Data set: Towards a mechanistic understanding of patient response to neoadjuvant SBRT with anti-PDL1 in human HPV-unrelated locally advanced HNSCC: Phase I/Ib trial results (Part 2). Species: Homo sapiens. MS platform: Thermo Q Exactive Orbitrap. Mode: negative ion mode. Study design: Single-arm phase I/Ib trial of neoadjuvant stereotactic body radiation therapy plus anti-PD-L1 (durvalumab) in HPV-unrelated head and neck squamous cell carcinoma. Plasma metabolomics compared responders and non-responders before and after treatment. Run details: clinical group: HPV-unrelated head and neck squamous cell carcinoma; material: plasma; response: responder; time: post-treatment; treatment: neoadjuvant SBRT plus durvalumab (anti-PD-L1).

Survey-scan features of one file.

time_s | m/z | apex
55 | 286.997 | 7.9e3
55 | 129.018 | 5.8e3
55 | 165.055 | 5.6e4
55 | 138.889 | 7.8e3
55 | 426.022 | 6.8e3
56 | 131.035 | 1.2e4
56 | 356.992 | 8.1e3
57 | 295.807 | 2.9e4
58 | 350.996 | 6.0e3
58 | 106.014 | 4.3e3
59 | 156.894 | 9.0e4
59 | 253.809 | 8.6e4
59 | 352.997 | 2.7e4
59 | 137.891 | 2.3e4
59 | 226.830 | 1.6e4
59 | 354.993 | 1.4e4
59 | 76.969 | 1.2e4
59 | 90.970 | 1.1e4
59 | 270.812 | 1.0e4
59 | 365.003 | 6.3e3
59 | 166.058 | 4.2e3
59 | 94.979 | 1.9e5
59 | 135.893 | 7.5e4
59 | 158.892 | 5.7e4
59 | 187.009 | 2.0e4
59 | 102.987 | 1.5e4
59 | 161.011 | 1.3e4
59 | 218.959 | 5.6e3
59 | 146.996 | 5.3e3
59 | 221.957 | 4.8e3
60 | 118.925 | 1.6e4
60 | 98.954 | 1.5e4
60 | 117.003 | 9.1e3
60 | 113.059 | 6.6e3
60 | 199.097 | 6.4e3
60 | 91.029 | 1.4e5
60 | 84.008 | 8.7e4
60 | 132.899 | 3.2e4
60 | 144.998 | 2.1e4
60 | 132.922 | 1.7e4
